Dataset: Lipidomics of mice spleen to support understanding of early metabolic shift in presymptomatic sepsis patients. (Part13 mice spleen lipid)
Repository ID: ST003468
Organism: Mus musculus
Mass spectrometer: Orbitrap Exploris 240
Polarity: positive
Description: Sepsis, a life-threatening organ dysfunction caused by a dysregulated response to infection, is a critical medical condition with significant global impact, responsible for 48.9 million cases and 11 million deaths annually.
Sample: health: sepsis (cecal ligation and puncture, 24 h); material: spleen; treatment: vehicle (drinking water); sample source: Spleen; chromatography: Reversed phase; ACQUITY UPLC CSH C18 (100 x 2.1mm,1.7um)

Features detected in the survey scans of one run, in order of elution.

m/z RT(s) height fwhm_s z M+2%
778.210 197 1.6e6 4 1 56
505.086 197 6.4e5 3 1 -
431.068 197 4.3e5 7 - -
552.161 197 3.1e5 4 - -
568.192 198 2.1e6 4 1 35
521.117 198 1.4e6 3 1 29
657.227 198 1.1e6 10 1 22
470.421 198 8.7e5 4 1 -
552.447 198 5.9e5 4 1 -
632.193 198 5.3e5 7 1 -
649.124 198 4.1e5 5 1 48
633.150 198 3.9e5 5 1 -
672.243 198 3.0e5 9 - -
688.161 198 7.6e5 7 - -
764.158 198 4.2e5 3 1 57
522.436 198 4.2e5 3 1 -
690.161 199 4.0e5 4 1 -
482.405 199 3.2e5 40 - -
388.342 200 4.9e5 3 1 -
814.560 200 4.8e5 5 1 -
402.358 200 2.7e5 4 - -
259.190 200 2.7e6 3 1 -
430.389 200 2.6e6 4 1 5
409.271 200 2.0e6 3 1 8
763.606 200 7.0e5 3 1 -
241.180 200 5.8e5 3 1 -
840.159 200 4.1e5 5 1 69
593.158 201 1.3e6 5 1 39
508.421 201 5.0e5 3 1 -
690.139 202 3.0e5 3 1 47
588.447 202 3.8e5 4 1 -
644.512 202 3.1e5 3 - -
452.446 204 1.0e6 4 1 -
778.210 204 7.1e5 5 1 64
506.209 206 7.4e5 4 1 28
281.051 206 5.7e5 5 1 13
297.082 206 3.5e6 4 - -
355.070 206 2.2e6 4 1 17
299.062 206 1.6e6 5 - -
461.151 206 8.3e5 4 - -
499.107 206 5.6e5 3 1 32
462.152 206 4.8e5 4 - -
299.078 206 4.0e5 5 1 -
221.084 206 3.8e5 4 - -
300.061 206 3.8e5 5 - -
482.173 206 3.7e5 4 1 -
239.095 206 3.6e5 4 1 -
340.285 206 3.1e5 4 2 -
656.226 207 2.8e6 4 1 -
431.068 207 2.2e6 3 1 19
593.158 207 2.0e6 3 - -
594.158 207 1.3e6 3 - -
611.167 207 8.0e5 4 - -
649.124 207 7.3e5 4 1 -
298.082 207 6.7e5 5 - -
429.089 207 6.3e5 3 1 26
684.257 207 5.8e5 4 1 -
613.169 207 3.8e5 4 1 -
759.566 207 3.0e5 4 1 18
635.128 208 2.6e6 3 1 39
672.219 208 2.4e6 3 1 42
651.102 208 2.1e6 3 1 47
521.118 208 2.0e6 4 1 33
686.234 208 1.1e6 3 1 39
671.243 208 6.5e5 5 - -
612.167 208 5.3e5 4 - -
503.107 208 4.7e5 4 - -
638.127 208 3.1e5 4 1 -
595.135 208 3.0e6 3 1 42
523.096 208 5.0e5 4 1 43
338.342 208 4.0e5 4 1 -
640.232 208 3.3e5 3 - -
563.074 208 3.2e5 3 1 38
579.105 208 3.1e5 4 1 31
512.467 211 5.1e5 5 1 -
558.406 212 5.1e5 4 1 -
690.139 212 6.8e5 3 1 48
546.407 214 2.9e6 3 1 8
473.318 214 1.5e6 3 1 8
518.375 214 4.7e5 4 1 -
532.392 214 2.7e5 4 - -
584.451 214 5.2e5 5 1 -
299.062 215 2.2e6 5 - -
580.192 215 1.4e6 4 1 22
559.074 215 8.6e5 4 1 46
503.107 215 7.0e5 4 - -
225.043 215 4.5e5 4 - -
300.061 215 4.2e5 5 - -
504.108 215 3.8e5 4 - -
301.058 215 3.4e5 4 - -
281.052 215 4.8e5 5 1 18
552.160 215 3.1e5 4 1 -
505.107 215 2.9e5 3 - -
688.198 216 4.6e5 4 - -
689.198 216 3.4e5 3 - -
355.070 218 1.2e6 4 1 18
478.178 218 1.1e6 4 1 27
499.107 218 2.8e5 4 1 29
362.298 218 2.5e6 5 2 -
688.161 219 7.9e5 5 1 45
562.402 220 9.8e5 4 1 10
489.313 220 3.8e5 4 1 -
518.376 222 2.7e6 4 1 -
481.284 222 1.6e6 3 1 -
560.423 222 9.7e5 3 - -
497.258 222 7.0e5 3 1 -
502.344 222 3.5e5 3 1 -
763.181 222 3.0e5 4 - -
547.410 222 2.8e5 3 - -
764.180 222 2.6e5 3 - -
403.240 222 3.6e5 3 - -
388.394 223 1.4e6 43 1 -
285.009 225 3.5e6 5 - -
729.224 225 3.2e6 6 - -
464.131 225 2.8e6 5 - -
711.166 225 2.7e6 5 - -
224.063 225 2.7e6 5 - -
743.238 225 2.7e6 5 - -
746.223 225 1.5e6 5 - -
281.051 225 1.5e6 5 - -
657.227 228 2.7e6 3 1 30
633.151 228 2.5e6 4 1 -
656.226 229 3.3e6 3 - -
521.118 229 2.4e6 5 - -
649.124 229 1.5e6 3 1 -
671.242 229 7.0e5 3 - -
672.240 229 5.0e5 3 - -
360.362 230 4.4e5 54 - -
572.422 231 3.1e6 6 1 9
612.164 231 4.2e5 5 1 -
558.406 231 3.1e5 4 - -
556.174 231 3.0e5 33 - -
499.333 231 1.3e6 5 1 -
544.391 231 5.7e5 5 - -
796.548 231 4.9e5 5 1 -
354.409 232 1.8e6 5 1 -
798.563 232 5.1e5 8 1 -
669.154 233 6.5e5 3 1 59
709.146 233 5.1e5 3 1 64
774.564 235 3.2e5 5 1 26
376.298 235 2.8e5 5 1 -
340.394 236 3.4e6 4 1 4
860.544 236 1.1e6 5 1 19
321.315 236 6.9e5 3 1 -
560.423 236 5.7e5 3 1 -
422.294 236 5.5e5 5 1 -
487.334 236 3.3e5 3 1 -
360.324 237 1.8e6 5 1 -
697.658 237 3.5e5 4 1 -
744.224 237 6.0e5 5 1 44
716.193 238 2.8e5 7 1 52
612.164 240 3.6e5 15 - -
886.560 241 2.9e5 5 1 -
836.254 241 3.3e5 3 1 70
822.147 242 2.1e6 5 1 70
593.158 242 1.1e6 4 1 30
371.240 242 4.4e5 4 - -
850.179 242 3.6e5 5 1 66
419.316 242 3.0e5 17 1 -
780.190 242 2.9e5 4 1 78
800.581 242 2.7e5 5 1 -
764.180 242 2.6e5 9 1 21
669.155 243 3.4e6 4 1 54
732.223 243 3.1e6 5 1 50
760.254 243 2.6e6 4 1 55
706.193 243 2.2e6 3 1 21
586.439 243 1.6e6 4 1 -
709.148 243 1.4e6 5 1 48
513.349 243 1.1e6 4 1 -
558.405 243 3.3e5 4 1 -
772.548 243 3.2e5 5 1 -
805.120 243 2.7e5 4 1 48
746.238 243 1.4e6 5 1 55
725.121 243 6.8e5 5 1 51
572.421 243 3.2e5 4 1 -
836.544 244 1.7e6 5 1 17
819.516 244 2.9e5 4 1 -
429.089 245 4.3e5 7 - -
538.181 245 2.6e6 5 1 34
529.494 245 6.5e5 4 1 -
492.402 246 3.5e6 4 1 5
543.510 246 3.0e6 5 1 7
852.230 246 1.5e6 5 1 70
270.243 246 6.5e5 4 1 -
515.478 246 6.5e5 5 1 -
508.376 246 6.1e5 4 1 -
398.399 246 5.6e5 5 1 -
730.245 247 3.0e6 5 1 52
675.676 247 2.5e6 4 1 12
706.212 247 1.7e6 5 1 11
505.087 247 1.6e6 4 1 29
685.186 247 1.0e6 4 1 55
707.169 247 9.0e5 5 1 51
577.126 247 8.2e5 4 1 34
723.143 247 7.3e5 5 1 65
489.055 247 6.9e5 4 1 27
684.203 247 3.2e5 3 - -
360.324 248 5.1e5 5 - -
746.259 248 4.8e5 5 1 -
716.229 248 3.9e5 4 1 -
312.326 248 5.5e5 4 - -
601.180 249 3.6e5 4 - -
281.052 249 3.1e5 5 - -
356.070 249 3.0e5 9 - -
579.198 249 2.8e5 4 1 80
202.078 250 3.2e6 5 1 -
638.270 250 1.8e6 4 1 37
503.107 250 1.7e6 5 - -
299.062 250 1.4e6 5 1 14
598.148 250 1.3e6 9 1 40
504.107 250 9.7e5 4 - -
224.128 250 8.3e5 55 - -
203.086 250 7.8e5 4 - -
617.152 250 7.4e5 4 1 50
209.102 250 6.9e5 3 - -
505.107 250 5.9e5 3 1 -
536.165 250 3.9e5 5 - -
652.284 250 3.5e5 4 - -
623.235 250 3.0e5 4 - -
593.158 250 9.5e5 7 1 29
610.239 250 4.2e5 5 - -
822.147 251 2.0e6 4 1 60
1006.767 251 1.0e6 4 1 20
934.639 251 7.3e5 4 1 23
955.569 251 4.5e5 5 1 -
336.260 251 4.5e5 3 3 -
778.581 251 2.8e5 7 - -
656.226 252 6.3e5 14 - -
657.227 252 4.7e5 9 1 29
850.178 252 3.7e5 3 1 49
633.150 252 3.2e5 11 - -
649.124 252 3.1e5 7 1 -
642.211 252 2.7e6 4 1 40
538.447 253 2.9e5 4 - -
852.230 255 7.6e5 6 1 67
730.245 256 1.6e6 4 1 51
758.276 256 6.8e5 5 1 54
685.186 256 6.3e5 5 - -
686.186 256 4.6e5 5 - -
723.143 256 3.5e5 5 1 -
687.185 256 3.3e5 5 1 -
812.544 257 1.7e6 5 1 13
795.517 257 4.4e5 5 1 11
429.089 258 5.1e5 14 - -
431.104 258 3.7e5 4 1 23
538.181 258 2.0e6 5 1 31
598.148 260 6.3e5 5 1 41
886.559 260 4.5e5 4 1 -
856.512 261 6.9e5 5 1 14
698.499 261 6.9e5 4 1 11
788.195 261 4.0e5 6 - -
488.395 261 3.2e5 4 1 -
822.236 261 3.1e5 9 - -
726.531 262 2.2e6 5 1 16
670.468 262 1.8e6 4 1 8
727.143 262 1.2e6 8 - -
819.242 262 5.0e5 8 - -
712.516 262 3.9e5 4 1 -
574.438 262 2.7e5 5 1 -
822.147 262 2.2e6 6 1 69
850.179 262 5.3e5 5 1 71
838.559 262 3.6e5 4 1 -
714.250 263 8.4e5 5 1 48
670.176 263 2.9e5 7 - -
783.110 264 2.3e6 6 1 63
804.227 264 1.6e6 6 1 66
728.144 264 8.6e5 8 - -
818.241 264 7.1e5 8 - -
729.142 264 7.2e5 7 1 23
853.232 264 5.4e5 4 1 -
767.135 264 4.3e5 4 1 47
820.241 264 4.1e5 8 1 -
1006.768 264 3.6e5 5 1 -
707.169 264 2.7e5 10 - -
503.887 265 8.8e5 6 2 -
808.224 265 5.6e5 9 1 48
745.154 265 4.0e5 5 1 74
667.176 266 1.5e6 8 1 46
836.254 266 7.0e5 4 1 57
788.544 266 1.7e6 5 1 12
780.191 266 1.5e6 5 1 55
758.276 266 6.8e5 6 1 56
771.517 266 6.4e5 5 1 -
496.472 266 4.5e5 5 1 -
337.274 266 3.5e5 5 1 -
355.070 268 1.2e6 5 1 18
239.095 268 6.9e5 5 1 -
535.170 268 6.4e5 5 - -
536.169 268 3.9e5 10 - -
580.228 268 1.5e6 5 1 35
972.163 268 9.9e5 9 1 90
221.084 268 7.1e5 4 - -
1028.227 268 3.7e5 5 1 92
573.126 268 3.2e5 5 1 49
422.399 269 2.0e6 5 1 -
842.579 270 3.7e5 5 - -
829.584 271 3.3e6 5 1 16
857.615 271 8.7e5 4 1 16
828.566 271 3.0e5 4 - -
843.601 271 1.1e6 5 1 20
714.250 272 4.6e5 4 1 46
412.306 273 4.1e5 5 2 -
751.619 273 3.4e6 5 1 15
376.313 273 3.0e6 5 2 -
823.604 273 7.9e5 5 1 -
838.198 273 3.4e5 3 1 -
837.199 273 3.1e5 4 - -
202.078 274 1.9e6 5 1 -
299.062 274 1.2e6 5 1 12
297.082 274 1.0e6 6 1 11
655.210 274 4.5e5 5 - -
633.091 274 3.8e5 4 1 -
203.086 274 3.2e5 5 - -
1001.195 274 3.0e5 3 1 -
778.233 274 2.8e5 28 - -
798.263 274 2.8e5 10 - -
836.201 274 2.7e5 6 - -
1000.195 274 2.6e5 5 - -
654.210 275 6.2e5 5 - -
862.561 275 4.1e5 5 1 -
554.175 275 3.7e5 9 1 -
626.179 275 2.7e5 6 - -
736.544 276 3.0e5 6 1 -
834.274 276 2.7e5 6 1 65
658.439 277 7.7e5 4 1 13
832.511 277 5.4e5 12 1 16
778.213 277 4.5e5 3 1 45
585.349 277 3.3e5 4 1 -
490.233 278 4.6e5 4 1 22
783.166 278 2.9e5 7 1 50
743.174 279 6.5e5 6 1 51
806.243 279 5.4e5 6 1 62
653.124 279 3.1e5 7 1 41
888.576 281 5.3e5 5 1 21
580.228 283 8.8e5 2 - -
356.071 285 3.1e6 6 - -
429.089 285 3.5e6 5 - -
503.107 285 3.4e6 5 1 -
225.043 285 2.4e6 6 - -
281.051 285 1.2e6 6 - -
285.009 286 3.3e6 5 - -
357.067 286 2.3e6 3 - -
248.059 286 1.3e6 6 - -
777.352 287 2.8e6 6 - -
223.063 287 2.8e6 5 - -
297.082 287 2.4e6 5 - -
519.139 287 2.2e6 5 - -
520.139 287 1.5e6 5 - -
227.022 287 1.1e6 6 - -
268.978 287 2.7e6 6 - -
430.089 287 2.2e6 6 - -
698.499 289 2.3e6 3 1 -
628.195 289 1.4e6 25 - -
629.195 289 1.0e6 13 - -
653.442 290 1.6e6 3 - -
712.514 290 1.4e6 3 - -
703.214 290 2.0e6 18 - -
913.197 291 7.7e5 4 - -
613.164 291 7.3e5 14 - -
798.563 291 3.1e5 5 - -
912.197 292 8.1e5 4 - -
821.534 292 4.1e5 3 - -
828.553 292 4.1e5 6 1 -
588.454 292 4.0e5 5 1 -
575.124 292 2.9e5 3 - -
751.620 292 2.1e6 5 1 -
376.313 292 1.4e6 4 2 -
838.560 292 1.3e6 5 1 17
573.126 292 6.0e5 4 - -
745.154 296 3.2e6 5 1 52
783.110 296 2.4e6 5 1 59
804.226 296 1.1e6 5 1 53
818.239 296 6.8e5 5 1 90
788.197 296 3.8e5 5 - -
608.465 296 3.3e5 6 - -
789.198 296 3.2e5 5 - -
740.603 296 6.0e5 14 1 -
738.587 296 3.9e5 10 1 -
824.581 296 2.6e5 4 - -
864.575 297 7.1e5 5 1 21
704.212 298 1.4e6 18 - -
696.483 298 4.3e5 5 1 -
684.540 298 2.8e5 13 1 -
795.208 298 2.6e5 5 - -
752.546 298 5.3e5 4 1 -
802.162 298 4.4e5 5 1 32
430.653 298 4.2e5 5 3 -
645.476 299 9.2e5 6 2 -
519.139 301 2.8e6 5 1 33
503.108 301 1.3e6 5 1 32
624.254 301 5.0e5 5 1 39
596.223 301 4.8e5 22 - -
686.180 302 2.9e5 6 - -
864.232 302 4.3e5 13 1 65
878.569 303 1.7e6 6 1 18
818.240 304 4.9e5 5 1 -
912.197 305 4.2e5 5 - -
913.198 305 4.0e5 5 1 47
597.224 305 2.7e5 18 - -
469.365 306 3.7e5 5 - -
